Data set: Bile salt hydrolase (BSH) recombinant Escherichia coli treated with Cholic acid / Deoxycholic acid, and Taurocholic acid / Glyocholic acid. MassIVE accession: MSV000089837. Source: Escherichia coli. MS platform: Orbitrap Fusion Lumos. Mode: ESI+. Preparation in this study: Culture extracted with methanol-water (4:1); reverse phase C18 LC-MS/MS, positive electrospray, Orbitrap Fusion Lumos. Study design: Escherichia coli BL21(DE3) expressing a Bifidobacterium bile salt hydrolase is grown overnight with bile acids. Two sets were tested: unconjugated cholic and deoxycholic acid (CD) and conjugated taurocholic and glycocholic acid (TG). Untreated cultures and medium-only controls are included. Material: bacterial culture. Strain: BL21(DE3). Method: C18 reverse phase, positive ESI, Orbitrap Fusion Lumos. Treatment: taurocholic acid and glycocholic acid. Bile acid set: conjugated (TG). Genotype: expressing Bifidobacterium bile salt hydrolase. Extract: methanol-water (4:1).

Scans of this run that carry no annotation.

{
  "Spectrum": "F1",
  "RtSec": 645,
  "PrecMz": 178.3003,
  "mz": [59.009, 60.081, 78.998, 91.054, 98.984, 132.102, 159.964, 165.113],
  "abundance": [420, 441, 380, 399, 698, 627, 1000, 387]
}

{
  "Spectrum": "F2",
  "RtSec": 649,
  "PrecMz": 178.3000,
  "mz": [60.081, 75.044, 77.948, 91.054, 98.984, 132.102, 134.096, 149.049, 159.964, 174.823],
  "abundance": [386, 329, 338, 393, 673, 298, 384, 287, 1000, 319]
}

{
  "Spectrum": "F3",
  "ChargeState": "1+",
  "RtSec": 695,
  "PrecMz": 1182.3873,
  "mz": [409.172, 520.205, 538.215, 667.257, 765.234, 834.256, 863.211, 932.233, 947.339, 1045.317],
  "abundance": [347, 381, 413, 355, 606, 528, 405, 541, 415, 1000]
}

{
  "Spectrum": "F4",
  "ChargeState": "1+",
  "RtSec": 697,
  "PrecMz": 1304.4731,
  "mz": [329.182, 538.215, 649.247, 762.331, 765.235, 863.212, 878.318, 976.296, 977.388, 1075.364],
  "abundance": [182, 238, 713, 196, 356, 369, 366, 1000, 530, 652]
}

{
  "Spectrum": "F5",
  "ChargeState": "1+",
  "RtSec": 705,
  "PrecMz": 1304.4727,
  "mz": [538.215, 636.193, 649.247, 667.257, 765.234, 863.212, 878.319, 976.296, 977.387, 1075.364],
  "abundance": [262, 199, 615, 317, 450, 502, 438, 1000, 506, 758]
}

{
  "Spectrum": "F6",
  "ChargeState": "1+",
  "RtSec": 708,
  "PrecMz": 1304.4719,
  "mz": [538.215, 636.192, 649.247, 667.258, 765.235, 863.212, 878.319, 976.296, 977.388, 1075.365],
  "abundance": [148, 174, 257, 452, 422, 471, 240, 1000, 402, 612]
}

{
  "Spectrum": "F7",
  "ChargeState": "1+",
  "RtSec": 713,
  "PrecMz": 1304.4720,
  "mz": [409.173, 520.204, 636.192, 667.258, 765.235, 863.212, 878.319, 976.296, 977.388, 1075.364],
  "abundance": [169, 166, 190, 586, 376, 475, 222, 1000, 403, 575]
}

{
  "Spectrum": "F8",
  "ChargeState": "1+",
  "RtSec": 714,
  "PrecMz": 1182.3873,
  "mz": [466.158, 520.205, 636.192, 649.247, 718.268, 747.224, 834.255, 863.211, 932.233, 1045.317],
  "abundance": [423, 501, 716, 487, 579, 588, 500, 973, 977, 1000]
}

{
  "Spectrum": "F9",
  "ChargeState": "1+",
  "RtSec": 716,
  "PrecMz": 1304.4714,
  "mz": [329.182, 636.192, 649.247, 667.258, 765.235, 863.212, 878.319, 976.296, 977.387, 1075.364],
  "abundance": [131, 177, 185, 441, 284, 458, 252, 1000, 362, 561]
}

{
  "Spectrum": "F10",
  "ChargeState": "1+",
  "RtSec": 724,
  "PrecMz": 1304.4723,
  "mz": [520.205, 564.134, 636.191, 649.247, 667.257, 747.224, 863.211, 976.296, 977.387, 1075.363],
  "abundance": [177, 212, 244, 367, 226, 181, 518, 1000, 202, 704]
}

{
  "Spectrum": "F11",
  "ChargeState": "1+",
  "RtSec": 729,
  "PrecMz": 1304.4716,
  "mz": [329.182, 466.157, 564.135, 649.247, 667.257, 747.224, 863.212, 976.296, 977.387, 1075.364],
  "abundance": [170, 178, 176, 312, 153, 197, 466, 1000, 177, 753]
}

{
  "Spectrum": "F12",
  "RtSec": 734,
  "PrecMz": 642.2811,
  "mz": [148.078, 148.084, 199.148, 209.132, 319.242, 337.253, 412.285, 430.295, 448.306, 466.316],
  "abundance": [108, 102, 91, 91, 173, 324, 1000, 614, 356, 441]
}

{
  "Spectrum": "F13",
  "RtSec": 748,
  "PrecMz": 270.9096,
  "mz": [65.043, 128.062, 143.085, 158.021, 165.995, 218.913, 235.148, 241.893, 247.893, 253.158],
  "abundance": [393, 462, 648, 379, 428, 1000, 975, 483, 959, 403]
}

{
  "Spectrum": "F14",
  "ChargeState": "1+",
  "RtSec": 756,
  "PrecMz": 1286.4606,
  "mz": [329.183, 466.158, 520.204, 564.134, 649.247, 747.223, 845.201, 958.285, 959.378, 1057.353],
  "abundance": [184, 216, 162, 178, 260, 155, 426, 1000, 220, 633]
}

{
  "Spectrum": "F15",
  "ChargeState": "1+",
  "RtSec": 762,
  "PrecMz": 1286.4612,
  "mz": [466.158, 520.205, 564.134, 618.181, 649.246, 845.201, 860.307, 958.284, 959.376, 1057.353],
  "abundance": [266, 178, 181, 162, 435, 364, 162, 1000, 194, 667]
}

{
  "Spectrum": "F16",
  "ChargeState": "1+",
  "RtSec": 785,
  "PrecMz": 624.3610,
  "mz": [148.066, 148.072, 148.078, 148.084, 148.089, 148.095, 148.100, 229.155, 283.129],
  "abundance": [74, 68, 121, 119, 59, 61, 41, 1000, 181]
}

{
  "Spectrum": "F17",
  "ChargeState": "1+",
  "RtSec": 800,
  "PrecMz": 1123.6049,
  "mz": [295.165, 314.186, 344.182, 392.218, 472.241, 511.291, 539.287, 583.324, 652.371, 780.430],
  "abundance": [439, 122, 279, 400, 161, 182, 707, 360, 1000, 353]
}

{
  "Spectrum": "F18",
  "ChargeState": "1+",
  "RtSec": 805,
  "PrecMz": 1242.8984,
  "mz": [337.253, 355.264, 373.274, 391.285, 426.322, 799.572, 817.583],
  "abundance": [48, 1000, 755, 46, 448, 128, 845]
}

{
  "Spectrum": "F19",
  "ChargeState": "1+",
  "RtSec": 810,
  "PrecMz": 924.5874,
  "mz": [126.022, 209.133, 227.143, 319.242, 337.253, 462.268, 480.278, 498.289, 516.299],
  "abundance": [81, 53, 41, 108, 299, 1000, 446, 412, 161]
}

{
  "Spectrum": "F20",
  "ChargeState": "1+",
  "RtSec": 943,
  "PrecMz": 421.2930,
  "mz": [82.953, 108.143, 129.895, 222.894, 245.158, 266.760, 303.295, 421.293],
  "abundance": [50, 55, 45, 55, 61, 46, 54, 1000]
}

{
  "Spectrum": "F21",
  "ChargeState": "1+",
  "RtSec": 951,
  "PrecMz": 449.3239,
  "mz": [105.116, 312.227, 332.693, 380.404, 449.324],
  "abundance": [44, 46, 49, 47, 1000]
}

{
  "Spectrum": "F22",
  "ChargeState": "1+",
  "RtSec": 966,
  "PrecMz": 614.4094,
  "mz": [121.905, 148.063, 148.068, 148.073, 148.078, 148.084, 148.089, 148.094, 148.099, 614.409],
  "abundance": [54, 53, 126, 126, 180, 170, 117, 91, 70, 1000]
}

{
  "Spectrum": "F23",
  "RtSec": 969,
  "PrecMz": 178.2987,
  "mz": [61.057, 121.089, 134.096, 143.982, 148.068, 148.077, 149.120, 163.136, 175.937],
  "abundance": [116, 277, 1000, 107, 306, 474, 282, 185, 123]
}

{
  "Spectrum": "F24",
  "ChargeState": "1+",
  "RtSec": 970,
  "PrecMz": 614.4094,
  "mz": [77.885, 148.067, 148.072, 148.077, 148.083, 148.088, 148.094, 148.098, 182.101, 614.409],
  "abundance": [40, 76, 111, 146, 127, 76, 87, 64, 42, 1000]
}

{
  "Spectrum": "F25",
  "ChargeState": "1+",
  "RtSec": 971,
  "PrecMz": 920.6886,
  "mz": [165.006, 176.989, 229.159, 244.096, 261.887, 309.300, 426.197, 471.984, 903.663, 920.688],
  "abundance": [88, 98, 91, 87, 94, 100, 91, 89, 186, 1000]
}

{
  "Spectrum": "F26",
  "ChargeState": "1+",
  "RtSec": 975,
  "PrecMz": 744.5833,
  "mz": [89.060, 130.953, 146.856, 350.832, 444.299, 535.165, 565.302, 589.430, 727.560, 744.586],
  "abundance": [273, 274, 280, 278, 269, 281, 284, 299, 536, 1000]
}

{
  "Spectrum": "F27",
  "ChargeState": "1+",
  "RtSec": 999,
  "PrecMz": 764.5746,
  "mz": [102.128, 113.078, 153.807, 179.927, 228.935, 272.752, 313.691, 356.710, 610.090, 751.602],
  "abundance": [1000, 54, 74, 76, 82, 81, 85, 89, 89, 92]
}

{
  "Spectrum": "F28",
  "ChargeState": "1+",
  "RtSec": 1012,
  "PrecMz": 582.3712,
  "mz": [148.023, 155.120, 157.956, 266.800, 327.078, 433.151, 467.235, 530.364, 537.314, 582.370],
  "abundance": [50, 49, 43, 49, 325, 55, 190, 50, 1000, 84]
}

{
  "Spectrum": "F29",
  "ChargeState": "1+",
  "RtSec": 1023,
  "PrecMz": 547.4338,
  "mz": [148.064, 148.069, 148.075, 148.080, 148.086, 148.092, 148.097, 148.103, 148.113, 547.434],
  "abundance": [53, 55, 92, 147, 102, 80, 60, 42, 42, 1000]
}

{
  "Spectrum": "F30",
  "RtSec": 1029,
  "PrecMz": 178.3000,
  "mz": [79.996, 121.089, 132.143, 134.096, 140.932, 147.955, 149.120, 163.135],
  "abundance": [123, 186, 140, 1000, 109, 127, 547, 258]
}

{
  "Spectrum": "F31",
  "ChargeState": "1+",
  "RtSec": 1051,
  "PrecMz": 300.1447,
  "mz": [75.881, 100.979, 104.864, 106.065, 127.904, 140.041, 166.089, 212.012, 300.145],
  "abundance": [33, 43, 40, 266, 35, 37, 41, 43, 1000]
}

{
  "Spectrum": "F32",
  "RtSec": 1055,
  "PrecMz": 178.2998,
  "mz": [73.878, 76.906, 84.000, 108.131, 121.089, 131.114, 134.096, 139.012, 149.120, 163.135],
  "abundance": [244, 215, 182, 230, 307, 217, 1000, 205, 381, 299]
}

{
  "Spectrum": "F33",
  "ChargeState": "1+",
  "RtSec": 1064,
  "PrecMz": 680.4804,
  "mz": [125.831, 152.895, 228.118, 249.900, 315.189, 327.078, 370.339, 383.140, 488.871, 663.455],
  "abundance": [433, 418, 385, 362, 393, 1000, 381, 512, 390, 596]
}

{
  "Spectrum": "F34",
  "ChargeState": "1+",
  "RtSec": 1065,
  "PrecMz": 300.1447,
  "mz": [106.065, 148.058, 148.063, 148.069, 148.074, 148.080, 148.086, 148.091, 148.096, 300.145],
  "abundance": [318, 46, 63, 69, 91, 155, 112, 97, 62, 1000]
}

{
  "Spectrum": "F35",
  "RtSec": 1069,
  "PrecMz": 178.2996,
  "mz": [51.047, 134.096, 149.120, 149.806],
  "abundance": [144, 1000, 395, 160]
}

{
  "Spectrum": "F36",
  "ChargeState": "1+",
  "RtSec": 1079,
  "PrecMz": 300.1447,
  "mz": [106.065, 148.065, 148.070, 148.076, 148.082, 148.088, 148.094, 148.100, 265.738, 300.145],
  "abundance": [159, 54, 70, 116, 136, 81, 66, 47, 37, 1000]
}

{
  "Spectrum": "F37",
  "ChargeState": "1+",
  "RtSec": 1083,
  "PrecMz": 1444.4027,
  "mz": [355.070, 359.028, 360.029, 371.100, 378.195, 420.726, 608.036, 871.806, 1087.826, 1412.342],
  "abundance": [1000, 476, 333, 746, 339, 372, 398, 360, 366, 347]
}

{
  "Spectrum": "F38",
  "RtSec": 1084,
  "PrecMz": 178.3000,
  "mz": [71.038, 85.881, 89.927, 95.090, 121.089, 134.096, 135.104, 149.120],
  "abundance": [211, 186, 205, 199, 481, 1000, 236, 570]
}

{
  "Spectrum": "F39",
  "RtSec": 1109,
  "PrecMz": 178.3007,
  "mz": [83.966, 134.096, 149.120],
  "abundance": [102, 1000, 454]
}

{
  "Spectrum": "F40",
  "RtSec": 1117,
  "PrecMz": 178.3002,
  "mz": [130.121, 134.096, 149.120, 173.830],
  "abundance": [132, 1000, 502, 146]
}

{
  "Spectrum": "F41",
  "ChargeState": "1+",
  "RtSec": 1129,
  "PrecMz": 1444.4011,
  "mz": [259.727, 284.857, 299.062, 355.071, 442.004, 529.060, 932.649, 959.525, 1007.112, 1058.125],
  "abundance": [590, 609, 796, 1000, 586, 605, 796, 687, 603, 619]
}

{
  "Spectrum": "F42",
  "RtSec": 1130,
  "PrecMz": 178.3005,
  "mz": [121.088, 134.096, 149.120],
  "abundance": [270, 1000, 431]
}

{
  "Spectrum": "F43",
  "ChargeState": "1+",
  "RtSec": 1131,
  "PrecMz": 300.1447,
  "mz": [93.057, 106.065, 300.145],
  "abundance": [66, 273, 1000]
}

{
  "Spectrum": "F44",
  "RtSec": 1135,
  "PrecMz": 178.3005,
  "mz": [56.086, 57.918, 134.096],
  "abundance": [306, 261, 1000]
}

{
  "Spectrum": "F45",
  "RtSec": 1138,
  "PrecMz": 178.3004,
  "mz": [50.976, 55.982, 78.903, 90.090, 91.054, 116.932, 121.089, 134.097, 149.120, 154.131],
  "abundance": [413, 352, 405, 481, 476, 424, 622, 1000, 676, 399]
}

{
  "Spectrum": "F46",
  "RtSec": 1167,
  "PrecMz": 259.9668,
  "mz": [176.974, 206.940, 236.950, 254.961, 259.966],
  "abundance": [102, 48, 1000, 50, 161]
}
